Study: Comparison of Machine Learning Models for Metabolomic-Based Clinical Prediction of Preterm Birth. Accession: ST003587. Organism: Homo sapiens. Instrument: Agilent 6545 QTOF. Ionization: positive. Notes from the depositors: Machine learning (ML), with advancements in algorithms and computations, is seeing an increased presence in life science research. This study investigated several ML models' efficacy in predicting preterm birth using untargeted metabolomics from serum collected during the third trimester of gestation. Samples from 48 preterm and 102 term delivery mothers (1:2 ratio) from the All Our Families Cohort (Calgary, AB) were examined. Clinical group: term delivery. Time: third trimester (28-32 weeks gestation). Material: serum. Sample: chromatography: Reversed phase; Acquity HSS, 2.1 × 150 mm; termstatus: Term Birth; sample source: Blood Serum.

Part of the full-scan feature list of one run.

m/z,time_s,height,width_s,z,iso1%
158.153,432,1.6e3,4,-,-
444.280,432,7.0e2,9,2,53
301.197,433,4.4e3,11,1,13
474.806,433,6.8e2,9,-,-
477.292,433,2.6e3,19,-,-
521.311,433,1.9e3,10,1,21
455.772,433,1.5e3,9,-,-
477.785,433,1.3e3,10,-,-
321.166,433,1.0e3,11,-,-
373.218,433,8.9e2,6,-,-
452.793,433,6.7e2,9,-,-
626.351,434,9.9e2,3,-,-
353.192,434,7.7e2,6,-,-
160.544,434,6.0e2,3,-,-
421.181,434,2.7e3,3,1,22
412.283,434,9.6e2,4,-,-
430.293,434,8.0e2,4,-,-
466.314,434,4.2e3,4,1,22
488.298,434,3.8e3,4,1,24
223.096,434,2.7e3,4,1,14
499.296,434,2.5e3,10,2,56
252.635,434,1.1e3,3,-,-
181.085,435,2.0e3,4,-,-
396.216,435,6.3e2,4,-,-
543.323,435,1.6e3,8,2,59
263.089,435,6.9e2,3,-,-
496.819,435,6.5e2,9,2,49
236.133,435,6.5e2,8,-,-
266.145,435,3.9e3,3,2,34
313.161,435,1.0e3,4,-,-
521.811,435,1.0e3,10,-,-
531.282,435,9.1e2,3,-,-
361.710,435,8.3e2,3,-,-
358.181,435,6.0e2,3,-,-
309.166,436,3.0e3,4,1,15
375.220,436,1.2e3,3,2,40
391.207,436,9.9e2,5,-,-
587.349,436,7.8e2,10,-,-
320.101,436,3.5e3,4,1,14
131.001,436,3.5e3,5,-,-
339.176,436,2.0e3,5,1,20
521.261,436,1.7e3,3,-,-
188.000,436,1.4e3,4,-,-
230.143,436,1.1e3,2,-,-
109.101,436,1.0e3,4,-,-
538.252,436,8.6e2,3,-,-
330.262,436,7.1e2,4,-,-
371.097,436,6.4e2,3,-,-
441.207,436,6.1e2,5,-,-
240.129,436,6.1e2,4,-,-
241.140,436,4.7e3,4,1,11
127.112,436,3.7e3,4,1,9
172.028,436,2.0e3,4,-,-
57.069,436,1.4e3,5,-,-
239.130,436,1.2e3,3,-,-
490.220,436,1.2e3,3,-,-
175.080,436,8.9e2,5,-,-
291.155,436,8.6e2,22,-,-
318.074,436,6.3e2,4,-,-
246.118,436,6.0e2,4,-,-
170.083,437,1.5e3,5,-,-
313.096,437,1.5e3,5,-,-
327.140,437,9.9e2,5,-,-
411.197,437,8.0e2,4,-,-
145.122,437,6.0e2,4,-,-
150.071,437,1.5e3,5,-,-
565.336,437,1.2e3,9,2,64
255.114,437,1.0e3,4,-,-
157.083,437,6.8e2,11,-,-
609.362,438,6.4e2,8,-,-
208.169,438,6.3e2,3,-,-
265.176,438,3.9e3,7,-,-
386.252,438,2.6e3,3,1,25
295.069,439,1.4e3,3,-,-
410.288,439,1.2e3,3,1,33
418.234,439,9.6e2,8,2,40
440.247,439,9.4e2,8,-,-
433.274,439,3.8e3,11,1,20
247.130,439,2.3e3,4,1,14
484.273,439,7.8e2,8,2,45
72.937,439,6.0e2,19,-,-
462.261,440,8.7e2,9,-,-
219.098,440,6.3e2,7,-,-
346.226,440,7.7e2,12,-,-
186.956,440,7.5e2,56,-,-
506.286,440,7.6e2,8,-,-
423.197,441,1.3e3,5,1,25
193.120,441,1.8e3,5,-,-
163.075,441,2.1e3,4,-,-
255.156,441,1.6e3,4,-,-
101.950,441,1.3e3,7,-,-
329.194,441,1.1e3,4,-,-
105.033,441,6.1e2,4,-,-
156.578,442,6.2e2,4,-,-
277.139,442,2.4e3,4,1,15
239.127,442,2.2e3,4,-,-
249.109,442,2.1e3,5,-,-
243.055,442,1.6e3,3,-,-
275.123,442,1.0e3,4,-,-
159.554,442,8.4e2,4,-,-
390.249,442,2.6e3,4,1,17
271.049,442,2.1e3,3,-,-
355.210,442,2.1e3,3,1,24
69.994,442,1.3e3,13,-,-
463.190,442,1.3e3,3,1,26
206.088,442,1.2e3,3,2,31
323.079,442,1.1e3,3,-,-
91.505,442,9.3e2,57,-,-
337.198,442,9.3e2,5,-,-
199.180,442,9.2e2,4,-,-
259.128,442,7.7e2,4,-,-
214.916,442,7.6e2,2,-,-
231.097,442,7.3e2,4,-,-
177.007,442,6.5e2,6,-,-
355.143,443,4.1e3,3,1,19
125.986,443,3.0e3,8,-,-
90.507,443,2.5e3,52,-,-
169.053,443,2.4e3,3,-,-
90.977,443,1.7e3,3,-,-
84.960,443,1.4e3,28,-,-
391.207,443,1.2e3,4,1,24
288.921,443,1.2e3,2,-,-
215.058,443,1.1e3,2,-,-
220.934,443,1.1e3,2,-,-
340.178,443,1.0e3,3,-,-
226.052,443,1.0e3,3,-,-
305.026,443,8.2e2,2,-,-
299.151,443,8.2e2,3,-,-
237.040,443,8.1e2,2,-,-
221.162,443,8.0e2,4,-,-
210.080,443,2.4e3,3,-,-
216.097,443,1.9e3,3,-,-
175.071,443,8.3e2,2,-,-
269.078,443,7.7e2,3,-,-
256.085,443,6.7e2,3,-,-
337.161,443,4.4e3,4,1,17
311.182,443,2.3e3,5,1,17
296.255,443,8.2e2,5,-,-
565.352,443,8.2e2,11,1,35
233.113,444,1.9e3,4,-,-
400.169,444,6.4e2,2,-,-
205.143,444,7.3e2,3,-,-
332.182,444,4.0e3,3,1,15
402.168,444,1.6e3,2,1,28
387.204,444,1.5e3,2,1,25
158.153,444,8.3e2,4,-,-
309.128,445,3.9e3,7,1,14
150.071,445,3.0e3,9,-,-
129.056,445,7.5e2,8,-,-
112.990,445,7.5e2,9,-,-
231.125,445,6.9e2,3,-,-
367.171,445,2.6e3,5,-,-
605.354,445,1.1e3,3,1,34
315.164,445,9.8e2,4,-,-
230.247,445,9.3e2,4,-,-
307.101,445,7.6e2,5,-,-
319.082,446,1.4e3,6,-,-
357.192,446,1.0e3,5,2,34
364.116,446,8.8e2,7,-,-
456.075,446,7.2e2,4,-,-
376.183,446,6.4e2,5,-,-
263.123,446,2.5e3,8,-,-
356.194,446,1.6e3,4,2,56
373.663,446,1.2e3,5,2,63
482.739,446,1.2e3,4,2,67
369.188,446,1.1e3,10,2,29
260.930,446,7.4e2,4,-,-
367.125,446,7.3e2,4,-,-
349.204,446,4.2e3,3,2,28
481.273,446,3.7e3,4,1,23
371.097,446,3.3e3,5,1,14
188.000,446,2.9e3,6,-,-
107.967,446,2.8e3,5,-,-
388.087,446,2.4e3,4,-,-
248.117,446,2.1e3,4,2,33
475.256,446,1.8e3,4,1,20
183.069,446,1.5e3,5,-,-
405.077,446,1.5e3,6,-,-
365.124,446,1.4e3,4,-,-
325.092,446,1.4e3,5,-,-
109.101,446,1.4e3,8,-,-
512.202,446,1.3e3,5,1,32
243.941,446,1.3e3,4,-,-
366.180,446,1.2e3,5,2,40
140.067,446,9.6e2,10,-,-
223.048,446,9.6e2,4,-,-
511.232,446,9.0e2,4,-,-
488.225,446,8.6e2,4,-,-
623.228,446,7.2e2,4,-,-
589.248,446,6.4e2,5,-,-
525.254,446,6.3e2,4,-,-
247.119,447,4.4e3,4,2,32
240.129,447,2.6e3,4,2,25
355.194,447,2.0e3,4,2,37
57.069,447,1.9e3,8,-,-
190.001,447,1.7e3,5,-,-
257.106,447,1.5e3,5,-,-
456.283,447,1.2e3,4,2,49
145.122,447,8.2e2,4,-,-
321.083,447,7.9e2,5,-,-
574.172,447,7.0e2,5,-,-
230.143,447,3.2e3,5,2,29
606.238,447,8.3e2,4,-,-
425.176,447,6.7e2,4,-,-
231.143,447,5.9e2,6,-,-
276.156,447,2.2e3,3,-,-
353.190,447,6.8e2,13,-,-
191.995,447,6.6e2,6,-,-
259.136,447,6.4e2,3,-,-
410.069,447,6.2e2,4,-,-
243.146,447,6.1e2,4,-,-
350.218,448,9.8e2,3,-,-
251.124,448,4.4e3,9,-,-
172.028,448,2.1e3,9,-,-
290.268,448,1.6e3,4,1,19
245.114,448,2.0e3,5,-,-
521.327,448,1.2e3,3,-,-
185.153,448,9.2e2,3,-,-
151.566,448,5.9e2,8,-,-
170.083,449,2.1e3,9,2,23
392.728,449,1.3e3,4,2,53
409.182,449,1.5e3,5,-,-
318.075,449,1.5e3,9,-,-
369.223,449,8.4e2,4,-,-
355.171,449,7.8e2,5,-,-
155.106,449,7.3e2,5,-,-
385.181,449,6.8e2,6,-,-
313.197,449,2.3e3,5,1,18
349.157,449,1.8e3,6,-,-
235.130,449,1.1e3,11,-,-
310.200,449,1.0e3,4,-,-
289.140,449,9.4e2,4,-,-
313.096,449,8.6e2,9,-,-
359.202,450,1.2e3,7,1,28
292.189,450,7.8e2,4,-,-
259.130,450,1.3e3,3,-,-
387.232,450,6.1e2,8,-,-
293.135,451,2.3e3,4,-,-
315.176,451,1.3e3,6,-,-
311.146,451,1.1e3,6,-,-
365.155,451,6.9e2,7,-,-
263.161,451,3.6e3,4,1,14
163.112,451,8.6e2,4,-,-
277.140,452,1.8e3,5,-,-
293.171,452,1.7e3,8,-,-
217.120,452,1.2e3,4,-,-
261.169,452,1.0e3,3,-,-
271.151,452,6.8e2,4,-,-
211.130,452,1.8e3,5,-,-
295.186,452,1.6e3,4,-,-
243.158,452,1.5e3,3,-,-
139.111,452,5.9e2,4,-,-
233.106,453,1.4e3,4,-,-
288.252,453,1.1e3,4,-,-
403.228,453,1.1e3,8,1,37
429.274,453,6.5e2,8,2,46
506.304,453,3.0e3,10,1,22
295.150,453,1.1e3,8,-,-
769.489,453,9.7e2,11,1,38
272.258,453,7.2e2,4,-,-
463.280,453,6.5e2,9,-,-
385.249,453,6.2e2,7,-,-
638.383,454,6.4e2,10,-,-
367.210,454,1.7e3,4,1,22
473.300,454,6.4e2,10,2,61
244.262,454,6.3e2,5,-,-
440.265,454,3.4e3,9,2,46
484.291,454,3.4e3,9,2,50
418.252,454,3.0e3,10,2,44
528.318,454,2.7e3,8,2,55
462.780,454,1.8e3,9,-,-
309.144,454,8.4e2,5,-,-
813.515,454,8.3e2,10,1,40
437.787,454,8.1e2,8,-,-
459.801,454,7.8e2,9,-,-
503.827,454,7.4e2,8,-,-
481.813,454,6.4e2,11,-,-
232.601,454,5.9e2,3,-,-
550.331,455,2.1e3,10,2,57
393.187,455,2.0e3,4,1,23
506.806,455,1.5e3,9,-,-
212.088,455,7.2e2,4,-,-
616.871,455,6.6e2,8,-,-
396.239,455,2.6e3,9,2,40
572.344,455,1.5e3,9,2,66
374.226,455,1.3e3,9,-,-
410.288,455,7.4e2,3,-,-
495.313,455,6.6e2,9,2,64
462.279,455,3.6e3,10,-,-
259.093,455,1.9e3,4,-,-
681.437,456,1.6e3,10,1,32
302.213,456,1.6e3,4,1,19
594.357,456,1.3e3,9,2,57
616.370,456,8.7e2,9,-,-
407.261,456,6.2e2,11,-,-
725.463,456,1.3e3,10,-,-
593.385,456,7.4e2,10,-,-
637.411,456,1.1e3,9,1,39
451.287,456,6.9e2,10,-,-
239.125,457,2.5e3,5,1,14
239.161,457,6.4e2,5,-,-
148.562,457,9.6e2,4,-,-
199.132,457,7.6e2,4,-,-
289.176,458,9.4e2,4,-,-
281.135,459,1.8e3,7,-,-
505.332,459,8.4e2,7,-,-
409.218,459,2.0e3,5,1,22
335.182,459,1.3e3,4,1,21
172.169,459,7.0e2,4,-,-
185.154,459,6.0e2,4,-,-
288.289,460,1.1e3,4,-,-
286.143,460,4.4e3,3,1,16
133.557,460,7.8e2,4,-,-
68.993,460,1.4e3,75,-,-
535.307,460,7.4e2,12,2,49
491.281,461,9.2e2,13,-,-
277.140,461,3.2e3,5,-,-
98.096,461,2.4e3,4,-,-
244.263,461,2.0e3,4,1,13
285.168,461,4.7e3,4,1,15
182.575,461,1.8e3,3,2,25
447.255,461,9.9e2,18,-,-
267.157,462,2.0e3,4,1,15
315.215,462,1.9e3,7,1,24
513.294,462,8.0e2,9,-,-
203.104,462,1.6e3,4,-,-
289.140,462,1.1e3,5,-,-
469.268,462,9.0e2,10,2,47
206.117,463,2.0e3,4,-,-
181.121,463,9.5e2,3,-,-
395.202,463,8.4e2,8,-,-
425.242,463,6.8e2,11,2,53
228.195,463,3.0e3,9,1,17
343.294,463,1.8e3,4,1,18
519.291,463,6.5e2,4,-,-
241.177,463,6.0e2,4,-,-
279.156,464,4.1e3,5,-,-
231.062,464,3.4e3,4,1,12
285.256,464,2.8e3,3,1,17
163.038,464,1.1e3,3,-,-
253.140,464,2.0e3,4,1,18
268.188,464,1.1e3,9,-,-
251.180,464,3.2e3,8,-,-
297.130,464,9.0e2,4,-,-
333.164,465,8.3e2,7,-,-
162.128,465,6.0e2,4,-,-
423.197,465,3.3e3,4,1,20
271.189,465,2.5e3,3,1,16
289.200,465,2.3e3,4,1,18
471.218,465,7.0e2,4,-,-
280.158,465,6.4e2,5,-,-
208.133,465,4.0e3,4,1,12
184.590,465,1.2e3,3,-,-
365.192,465,6.3e2,6,-,-
451.228,466,4.5e3,3,1,23
304.283,466,3.1e3,3,1,16
180.102,466,6.3e2,4,-,-
302.267,466,6.1e2,5,-,-
255.167,468,4.8e3,4,1,13
132.003,468,1.7e3,85,-,-
125.986,468,2.7e3,122,-,-
142.976,468,1.0e3,119,-,-
84.960,468,1.5e3,123,-,-
281.171,469,1.5e3,12,-,-
172.170,469,1.5e3,5,-,-
235.130,469,1.2e3,13,-,-
255.065,470,8.6e2,5,-,-
313.161,470,1.2e3,4,-,-
283.151,470,1.1e3,8,-,-
244.263,471,2.3e3,4,1,16
405.186,471,1.8e3,4,1,25
89.507,471,2.0e3,78,-,-
391.208,471,1.5e3,4,-,-
180.136,471,2.2e3,4,-,-
253.176,472,2.9e3,4,-,-
351.214,472,8.2e2,5,-,-
443.262,472,6.2e2,3,-,-
393.187,472,1.8e3,5,1,22
250.114,472,1.1e3,5,-,-
251.124,472,2.1e3,4,-,-
247.166,472,1.2e3,4,-,-
304.283,473,2.6e3,3,1,19
411.197,473,2.0e3,4,1,16
623.388,473,1.5e3,11,1,31
200.164,473,1.3e3,3,-,-
209.114,473,9.4e2,10,-,-
536.341,473,8.7e2,11,-,-
667.417,473,7.8e2,12,-,-
461.272,473,6.4e2,5,-,-
397.182,473,6.4e2,4,-,-
452.599,473,6.0e2,7,3,65
601.364,473,1.6e3,10,2,70
623.879,473,7.1e2,9,-,-
381.187,474,1.8e3,4,1,23
579.853,474,1.2e3,10,-,-
486.361,474,6.2e2,12,-,-
554.860,474,6.0e2,10,2,60
557.338,474,2.2e3,10,1,25
337.160,474,1.0e3,5,-,-
223.063,474,7.5e2,3,-,-
